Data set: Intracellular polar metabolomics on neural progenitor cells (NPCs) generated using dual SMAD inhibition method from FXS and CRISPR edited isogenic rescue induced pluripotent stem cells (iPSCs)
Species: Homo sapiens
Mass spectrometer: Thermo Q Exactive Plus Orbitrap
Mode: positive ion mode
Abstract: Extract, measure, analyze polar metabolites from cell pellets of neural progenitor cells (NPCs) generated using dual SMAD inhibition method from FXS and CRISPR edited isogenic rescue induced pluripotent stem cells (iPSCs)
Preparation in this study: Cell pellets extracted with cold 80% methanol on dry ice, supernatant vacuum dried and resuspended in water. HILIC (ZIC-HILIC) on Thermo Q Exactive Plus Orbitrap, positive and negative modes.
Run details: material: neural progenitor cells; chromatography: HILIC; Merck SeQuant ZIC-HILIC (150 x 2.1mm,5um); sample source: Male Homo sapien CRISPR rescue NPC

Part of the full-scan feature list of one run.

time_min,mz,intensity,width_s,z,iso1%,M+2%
14.12,147.092,3.1e4,20,-,-,-
14.14,360.149,4.8e4,17,-,-,-
14.14,145.049,4.7e4,7,-,-,-
14.14,255.155,4.3e4,27,-,-,-
14.14,95.086,4.3e4,7,-,-,-
14.14,257.967,4.1e4,38,-,-,-
14.14,152.107,3.4e4,10,-,-,-
14.19,127.087,5.1e5,14,-,-,-
14.19,91.054,9.4e4,29,-,-,-
14.19,118.091,7.5e4,87,-,-,-
14.19,268.117,6.0e4,45,-,-,-
14.19,123.060,5.7e4,67,-,-,-
14.19,180.044,5.6e4,74,-,-,-
14.19,73.077,4.8e4,13,-,-,-
14.19,156.065,4.0e4,33,-,-,-
14.19,250.176,4.0e4,38,-,-,-
14.19,120.972,3.7e4,22,-,-,-
14.19,195.974,3.5e4,9,-,-,-
14.21,115.050,4.3e4,19,-,-,-
14.21,157.988,3.7e4,19,-,-,-
14.24,215.157,5.2e4,23,-,-,-
14.24,136.067,4.1e4,13,-,-,-
14.24,184.097,4.1e4,25,-,-,-
14.26,118.082,6.5e4,10,-,-,-
14.26,198.124,5.5e4,77,-,-,-
14.26,81.070,4.1e4,23,-,-,-
14.26,83.015,4.0e4,7,-,-,-
14.26,176.118,3.3e4,16,-,-,-
14.29,123.059,6.3e4,38,-,-,-
14.29,165.070,4.5e4,42,-,-,-
14.29,137.107,4.3e4,33,-,-,-
14.29,142.134,4.0e4,23,-,-,-
14.29,178.086,3.8e4,26,-,-,-
14.29,177.095,3.7e4,30,-,-,-
14.29,233.967,3.6e4,10,-,-,-
14.31,383.217,4.7e4,136,-,-,-
14.31,174.112,3.8e4,36,-,-,-
14.31,248.197,3.7e4,22,-,-,-
14.31,130.134,3.5e4,19,-,-,-
14.33,240.142,4.6e4,36,-,-,-
14.33,124.112,4.2e4,33,-,-,-
14.33,223.154,4.2e4,17,-,-,-
14.33,178.035,4.1e4,32,-,-,-
14.33,198.112,3.3e4,16,-,-,-
14.36,127.087,5.2e5,6,-,-,-
14.36,137.984,6.1e4,182,-,-,-
14.36,400.244,4.0e4,16,-,-,-
14.38,128.107,4.8e4,93,-,-,-
14.41,182.129,5.6e4,91,-,-,-
14.41,122.060,4.1e4,17,-,-,-
14.41,192.102,3.6e4,12,-,-,-
14.43,216.087,5.0e4,84,-,-,-
14.43,174.076,4.2e4,23,-,-,-
14.43,175.108,4.1e4,36,-,-,-
14.45,184.108,4.8e4,101,-,-,-
14.45,178.134,4.8e4,45,-,-,-
14.45,148.060,4.5e4,9,-,-,-
14.48,169.133,5.6e4,134,-,-,-
14.48,142.052,4.6e4,14,-,-,-
14.48,335.944,4.1e4,32,-,-,-
14.48,313.175,4.0e4,17,-,-,-
14.48,154.050,3.9e4,12,-,-,-
14.48,148.116,3.9e4,12,-,-,-
14.50,140.997,4.4e4,9,-,-,-
14.53,119.086,1.2e5,127,-,-,-
14.53,181.031,1.1e5,231,-,-,-
14.53,212.084,4.5e4,25,-,-,-
14.53,188.139,4.0e4,54,-,-,-
14.53,117.066,3.8e4,10,-,-,-
14.53,162.102,3.7e4,20,-,-,-
14.57,156.042,1.8e5,19,-,-,-
14.57,206.025,1.4e5,7,-,-,-
14.57,197.128,5.1e4,29,-,-,-
14.57,156.077,4.6e4,51,-,-,-
14.57,223.108,4.3e4,9,-,-,-
14.57,109.101,4.2e4,23,-,-,-
14.57,136.056,3.8e4,12,-,-,-
14.57,195.088,3.6e4,12,-,-,-
14.57,147.084,3.3e4,13,-,-,-
14.60,103.123,4.4e4,38,-,-,-
14.60,172.169,4.3e4,33,-,-,-
14.62,128.143,3.7e4,17,-,-,-
14.65,127.087,4.9e5,20,-,-,-
14.65,105.106,8.5e4,52,-,-,-
14.65,206.102,5.1e4,117,-,-,-
14.65,212.105,4.4e4,32,-,-,-
14.67,178.086,5.4e4,65,-,-,-
14.67,148.087,4.6e4,10,-,-,-
14.67,73.077,4.3e4,26,-,-,-
14.67,177.095,3.8e4,14,-,-,-
14.70,184.097,4.3e4,7,-,-,-
14.70,81.070,3.8e4,12,-,-,-
14.70,154.050,3.8e4,10,-,-,-
14.72,268.118,6.7e4,42,-,-,-
14.72,148.060,5.2e4,23,-,-,-
14.72,122.097,4.2e4,45,-,-,-
14.72,150.027,4.1e4,20,-,-,-
14.74,126.103,3.0e5,46,-,-,-
14.74,154.097,5.4e4,51,-,-,-
14.74,245.113,4.4e4,13,-,-,-
